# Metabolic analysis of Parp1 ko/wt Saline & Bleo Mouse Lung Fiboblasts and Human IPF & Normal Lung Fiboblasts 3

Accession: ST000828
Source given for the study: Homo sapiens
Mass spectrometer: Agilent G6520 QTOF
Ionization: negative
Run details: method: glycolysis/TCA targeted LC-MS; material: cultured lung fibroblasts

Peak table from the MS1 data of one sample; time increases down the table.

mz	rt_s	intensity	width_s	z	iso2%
978.975	216	1.0e3	63	-	-
298.044	216	5.7e2	26	-	-
177.042	216	5.5e2	5	-	-
1036.065	216	5.3e2	30	-	-
858.976	217	6.1e2	16	-	-
249.972	217	5.4e2	7	-	-
293.173	217	4.9e2	8	-	-
210.933	218	6.4e2	52	-	-
593.977	219	1.1e3	10	-	-
242.176	219	1.0e3	14	-	-
840.003	219	9.3e2	7	-	-
481.965	219	7.8e2	14	-	-
989.016	219	7.5e2	31	-	-
315.073	219	6.9e2	9	-	-
952.018	219	6.7e2	6	-	-
707.989	219	6.2e2	16	-	-
1092.133	219	6.1e2	23	-	-
201.036	219	6.1e2	18	-	-
725.519	219	5.5e2	30	-	-
1080.011	219	5.5e2	16	-	-
1062.017	220	9.8e2	52	-	-
994.027	220	7.7e2	55	-	-
305.247	220	7.3e2	54	-	-
721.142	220	6.5e2	30	-	-
692.973	220	6.3e2	12	-	-
142.020	220	6.1e2	81	-	-
796.160	220	5.5e2	14	-	-
271.155	220	5.2e2	7	-	-
345.012	220	5.1e2	7	-	-
603.959	221	1.0e3	37	-	-
174.989	221	9.3e2	17	-	-
181.004	221	6.8e2	12	-	-
503.965	221	6.5e2	14	-	-
984.986	221	6.1e2	14	-	-
1006.990	221	5.6e2	12	-	-
150.933	222	9.3e2	37	-	-
299.009	222	8.4e2	8	-	-
225.077	223	9.1e2	13	-	-
241.057	223	6.4e2	14	-	-
158.082	223	5.0e2	15	-	-
117.015	223	4.8e2	7	-	-
277.046	225	6.6e2	17	-	-
250.038	226	7.6e2	28	-	-
215.033	227	6.4e2	36	-	-
176.991	228	1.0e3	12	-	-
449.100	229	6.0e2	24	-	-
269.248	230	8.8e2	26	-	-
435.082	230	7.5e2	33	-	-
340.991	230	6.9e2	21	-	-
982.263	231	7.3e2	7	-	-
250.042	232	6.3e2	19	-	-
211.065	232	6.0e2	25	-	-
201.039	232	5.2e2	17	-	-
305.018	233	1.1e3	33	-	-
315.079	233	6.6e2	17	-	-
297.151	233	6.6e2	21	-	-
329.091	233	6.1e2	42	-	-
241.062	233	5.7e2	5	-	-
166.041	233	7.3e2	20	-	-
435.085	234	8.6e2	13	-	-
347.009	235	9.3e2	41	-	-
858.974	235	6.0e2	34	-	-
192.957	235	5.4e2	16	-	-
423.090	235	5.2e2	40	-	-
380.986	235	4.9e2	8	-	-
265.007	236	4.9e2	11	-	-
347.088	237	7.0e2	23	-	-
116.072	237	5.7e2	18	-	-
241.057	237	5.6e2	11	-	-
868.187	237	5.5e2	32	-	-
117.017	237	4.8e2	20	-	-
293.178	238	7.1e2	19	-	-
330.917	238	6.9e2	49	-	-
316.066	238	6.7e2	6	-	-
303.233	238	5.3e2	19	-	-
884.007	239	8.8e2	31	-	-
989.012	239	4.9e2	12	-	-
960.978	239	4.8e2	26	-	-
262.063	240	6.6e2	33	-	-
187.097	240	5.7e2	13	-	-
423.085	241	6.7e2	15	-	-
137.890	241	5.3e2	17	-	-
201.035	241	5.1e2	6	-	-
208.931	242	9.5e2	13	-	-
235.182	242	9.1e2	17	-	-
286.105	242	5.3e2	5	-	-
258.920	243	1.1e3	70	-	-
314.080	243	8.2e2	14	-	-
250.037	243	7.6e2	21	-	-
199.167	243	6.6e2	8	-	-
276.051	243	6.0e2	18	-	-
1005.006	243	6.0e2	21	-	-
91.021	243	5.8e2	40	-	-
481.964	245	7.3e2	19	-	-
315.070	245	6.0e2	9	-	-
387.021	245	5.5e2	15	-	-
225.027	246	5.9e2	13	-	-
303.230	246	5.4e2	13	-	-
1036.063	246	5.3e2	42	-	-
316.061	247	8.2e2	5	-	-
224.026	247	6.6e2	21	-	-
325.181	247	6.4e2	13	-	-
322.964	247	5.2e2	14	-	-
299.005	248	9.6e2	21	-	-
177.038	248	7.8e2	26	-	-
210.931	248	6.9e2	16	-	-
116.927	250	9.4e2	58	-	-
262.061	252	7.0e2	15	-	-
756.982	252	4.9e2	13	-	-
299.008	253	7.9e2	4	-	-
209.071	253	6.6e2	16	-	-
709.940	254	5.6e2	14	-	-
171.102	255	1.1e3	43	-	-
211.064	255	5.3e2	21	-	-
152.929	256	6.4e2	8	-	-
725.525	256	6.2e2	20	-	-
118.969	256	5.8e2	10	-	-
154.945	257	1.1e3	35	-	-
225.080	257	6.9e2	20	-	-
757.975	257	5.8e2	13	-	-
279.229	257	5.4e2	22	-	-
603.956	260	9.2e2	18	-	-
481.961	260	7.4e2	34	-	-
469.942	260	6.6e2	28	-	-
387.016	260	6.0e2	10	-	-
151.054	260	5.7e2	9	-	-
388.125	261	5.5e2	9	-	-
183.004	262	7.9e2	38	-	-
351.223	262	7.8e2	8	-	-
340.994	262	5.8e2	25	-	-
1176.235	263	8.2e2	62	-	-
224.030	263	5.9e2	11	-	-
298.997	264	8.3e2	14	-	-
235.180	265	9.2e2	48	-	-
130.087	265	8.7e2	13	-	-
316.061	265	7.5e2	33	-	-
210.934	265	5.2e2	14	-	-
187.098	265	4.9e2	6	-	-
271.152	266	6.4e2	19	-	-
250.036	266	5.9e2	11	-	-
151.051	267	9.2e2	46	-	-
351.218	267	7.1e2	9	-	-
757.983	267	6.5e2	28	-	-
984.996	267	6.3e2	15	-	-
924.046	267	5.4e2	23	-	-
113.021	268	6.5e2	40	-	-
242.176	269	6.6e2	8	-	-
176.990	270	1.0e3	40	-	-
435.079	270	8.0e2	37	-	-
305.016	272	1.1e3	24	-	-
299.004	272	8.0e2	11	-	-
195.028	272	6.9e2	35	-	-
330.916	272	6.3e2	30	-	-
303.232	272	5.8e2	23	-	-
387.017	273	9.0e2	20	-	-
994.028	273	7.0e2	63	-	-
240.060	274	7.1e2	32	-	-
423.087	274	6.2e2	7	-	-
115.040	274	4.8e2	9	-	-
211.062	275	6.9e2	19	-	-
960.975	275	5.5e2	16	-	-
725.517	275	5.3e2	11	-	-
209.068	277	5.6e2	29	-	-
351.217	277	5.2e2	7	-	-
469.946	278	6.8e2	22	-	-
297.242	278	5.7e2	21	-	-
197.061	279	5.2e2	16	-	-
603.965	280	7.2e2	9	-	-
709.935	280	6.4e2	20	-	-
183.003	281	8.0e2	11	-	-
176.990	282	1.1e3	33	-	-
242.173	282	7.9e2	12	-	-
181.007	282	7.4e2	9	-	-
228.203	282	6.4e2	10	-	-
192.957	282	6.1e2	8	-	-
149.007	282	5.5e2	4	-	-
265.007	283	7.4e2	10	-	-
969.002	283	6.3e2	30	-	-
303.228	283	6.0e2	8	-	-
285.266	283	4.8e2	8	-	-
276.049	284	6.4e2	10	-	-
347.008	285	8.2e2	37	-	-
265.145	285	6.2e2	15	-	-
1080.009	285	5.5e2	35	-	-
249.975	285	5.1e2	8	-	-
329.094	285	5.1e2	19	-	-
201.039	285	4.8e2	8	-	-
345.088	286	1.1e3	93	-	-
417.072	286	8.3e2	54	-	-
1010.026	286	6.4e2	26	-	-
224.028	286	6.2e2	26	-	-
709.944	286	5.7e2	15	-	-
316.066	287	7.2e2	7	-	-
195.033	287	6.9e2	15	-	-
593.980	287	6.8e2	26	-	-
211.066	287	5.8e2	18	-	-
1036.076	287	5.4e2	11	-	-
1005.010	288	5.0e2	45	-	-
305.248	289	1.0e3	6	-	-
303.232	289	7.9e2	11	-	-
183.007	289	7.4e2	10	-	-
345.007	289	7.2e2	14	-	-
286.102	289	6.5e2	42	-	-
152.932	290	7.1e2	40	-	-
92.927	290	6.3e2	17	-	-
330.921	290	5.4e2	9	-	-
429.008	290	5.0e2	13	-	-
171.101	291	1.0e3	42	-	-
209.071	291	7.0e2	11	-	-
250.039	292	9.0e2	28	-	-
757.978	292	6.9e2	13	-	-
435.084	294	8.0e2	28	-	-
423.092	294	7.5e2	11	-	-
242.174	294	5.7e2	7	-	-
339.027	294	4.8e2	8	-	-
316.063	295	7.5e2	36	-	-
249.971	295	5.7e2	6	-	-
727.538	295	5.6e2	38	-	-
177.037	296	6.3e2	8	-	-
265.148	297	6.6e2	16	-	-
242.218	297	6.5e2	17	-	-
1080.020	297	5.9e2	10	-	-
1007.993	298	1.1e3	8	-	-
151.052	298	6.4e2	8	-	-
277.049	298	4.8e2	13	-	-
262.064	299	6.9e2	26	-	-
469.940	299	6.4e2	6	-	-
258.917	301	1.0e3	6	-	-
130.087	301	6.7e2	89	-	-
213.184	302	8.7e2	35	-	-
311.168	304	8.8e2	58	-	-
1034.985	304	8.1e2	40	-	-
293.175	304	7.3e2	11	-	-
437.103	304	6.2e2	10	-	-
1036.061	304	5.1e2	36	-	-
978.977	305	1.0e3	186	-	-
225.076	305	6.0e2	20	-	-
92.928	306	5.8e2	15	-	-
195.811	306	4.9e2	22	-	-
1062.016	307	1.0e3	63	-	-
828.984	307	8.3e2	31	-	-
347.012	307	8.2e2	15	-	-
303.230	307	7.0e2	48	-	-
249.975	307	4.9e2	13	-	-
345.086	309	1.1e3	37	-	-
211.063	310	6.7e2	14	-	-
279.232	310	6.7e2	25	-	-
187.096	310	6.5e2	24	-	-
757.979	311	6.3e2	52	-	-
242.173	311	5.3e2	6	-	-
151.052	312	1.0e3	12	-	-
1007.999	312	1.0e3	32	-	-
313.080	312	1.0e3	9	-	-
969.000	312	9.9e2	13	-	-
152.931	312	9.2e2	24	-	-
840.012	312	8.9e2	7	-	-
481.962	312	8.3e2	40	-	-
132.899	312	7.6e2	32	-	-
225.080	312	7.0e2	11	-	-
387.014	312	6.6e2	32	-	-
197.059	312	5.8e2	17	-	-
984.990	312	5.6e2	17	-	-
963.002	312	5.4e2	18	-	-
1010.019	312	5.4e2	34	-	-
707.993	312	5.2e2	29	-	-
593.977	313	7.6e2	27	-	-
423.088	313	6.8e2	13	-	-
277.050	313	5.8e2	21	-	-
756.984	313	5.2e2	11	-	-
258.918	314	9.6e2	20	-	-
435.083	314	8.5e2	44	-	-
265.147	314	6.4e2	8	-	-
249.972	314	5.8e2	14	-	-
276.050	314	5.7e2	20	-	-
94.924	314	4.9e2	9	-	-
116.070	314	4.9e2	9	-	-
347.086	315	7.1e2	22	-	-
380.992	315	6.0e2	13	-	-
1080.015	315	5.5e2	11	-	-
138.021	315	5.3e2	25	-	-
149.010	319	5.1e2	21	-	-
882.995	319	5.0e2	31	-	-
999.017	320	9.7e2	111	-	-
192.958	320	6.5e2	24	-	-
195.037	320	5.5e2	7	-	-
151.048	321	7.9e2	24	-	-
345.009	321	6.7e2	15	-	-
116.074	321	6.1e2	20	-	-
240.059	321	5.7e2	23	-	-
960.979	321	5.1e2	10	-	-
942.004	321	5.1e2	20	-	-
177.041	322	1.1e3	25	-	-
357.927	322	8.0e2	13	-	-
330.917	323	8.6e2	37	-	-
177.038	323	7.8e2	18	-	-
235.179	323	7.1e2	8	-	-
197.808	323	5.1e2	34	-	-
271.084	324	8.2e2	50	-	-
262.060	324	6.8e2	12	-	-
709.948	324	5.6e2	9	-	-
210.932	325	7.2e2	62	-	-
1080.009	325	5.2e2	11	-	-
351.222	325	4.8e2	14	-	-
225.081	326	7.5e2	12	-	-
151.052	328	7.2e2	9	-	-
316.061	328	6.9e2	10	-	-
158.081	328	5.3e2	36	-	-
269.244	329	8.5e2	20	-	-
299.000	329	8.3e2	7	-	-
286.102	330	6.1e2	49	-	-
329.090	331	6.7e2	19	-	-
112.988	331	6.6e2	10	-	-
235.182	332	8.9e2	39	-	-
271.086	332	7.1e2	10	-	-
603.961	332	7.0e2	26	-	-
137.891	332	5.8e2	22	-	-
449.094	332	4.9e2	6	-	-
176.990	333	9.5e2	11	-	-
387.005	333	5.0e2	6	-	-
269.247	334	7.8e2	6	-	-
709.941	334	7.0e2	63	-	-
347.009	335	7.1e2	29	-	-
187.098	335	6.3e2	36	-	-
258.920	336	1.0e3	12	-	-
357.933	336	8.6e2	10	-	-
183.005	336	8.1e2	44	-	-
469.941	336	6.4e2	15	-	-
185.154	337	7.5e2	33	-	-
423.091	337	6.2e2	31	-	-
149.011	338	5.2e2	7	-	-
1008.009	339	9.5e2	8	-	-
345.088	340	1.0e3	38	-	-
277.042	340	6.4e2	20	-	-
142.018	340	5.5e2	6	-	-
608.101	340	4.8e2	26	-	-
249.973	341	5.8e2	9	-	-
305.249	342	7.6e2	19	-	-
1062.018	342	7.5e2	43	-	-
994.025	342	6.6e2	64	-	-
968.998	342	5.5e2	20	-	-
242.218	342	5.2e2	11	-	-
250.037	345	8.1e2	47	-	-
316.062	345	6.7e2	14	-	-
329.091	345	4.9e2	17	-	-
868.001	346	6.2e2	24	-	-
209.070	347	6.2e2	32	-	-
225.078	348	7.1e2	31	-	-
142.021	348	4.9e2	25	-	-
250.043	349	5.8e2	9	-	-
299.001	350	7.2e2	6	-	-
150.934	351	9.8e2	51	-	-
211.066	351	6.2e2	6	-	-
347.091	351	5.6e2	12	-	-
985.007	351	5.3e2	7	-	-
271.085	352	9.0e2	38	-	-
171.101	352	8.4e2	42	-	-
116.073	353	4.9e2	11	-	-
258.921	354	9.7e2	18	-	-
113.021	354	7.7e2	18	-	-
276.046	354	7.2e2	33	-	-
116.926	355	8.7e2	8	-	-
235.178	355	6.8e2	18	-	-
725.520	355	5.2e2	12	-	-
262.058	356	6.4e2	6	-	-
209.066	356	5.3e2	12	-	-
603.958	359	8.1e2	80	-	-
757.984	359	5.3e2	11	-	-
388.813	360	5.5e2	11	-	-
388.127	360	4.8e2	10	-	-
235.182	361	6.9e2	5	-	-
92.928	361	6.2e2	39	-	-
313.080	362	1.0e3	10	-	-
311.165	362	8.3e2	27	-	-
249.972	362	6.5e2	19	-	-
305.019	363	1.1e3	52	-	-
884.005	363	8.3e2	98	-	-
593.976	363	6.4e2	38	-	-
387.013	363	5.7e2	22	-	-
211.068	363	5.2e2	9	-	-
417.075	364	8.1e2	8	-	-
1036.061	364	5.2e2	53	-	-
423.090	364	5.2e2	21	-	-
158.080	364	5.0e2	10	-	-
135.896	365	8.8e2	10	-	-
265.150	365	8.5e2	85	-	-
725.532	365	6.7e2	12	-	-
262.063	365	6.6e2	12	-	-
968.999	365	5.1e2	21	-	-
237.081	366	7.5e2	29	-	-
330.921	366	6.9e2	18	-	-
1006.973	366	6.6e2	7	-	-
1010.017	366	5.5e2	55	-	-
277.049	366	5.1e2	8	-	-
1062.004	367	9.7e2	9	-	-
151.051	367	9.2e2	44	-	-
347.006	367	8.6e2	14	-	-
209.069	367	6.6e2	24	-	-
757.973	367	5.9e2	23	-	-
137.891	367	5.7e2	22	-	-
960.979	367	5.3e2	21	-	-
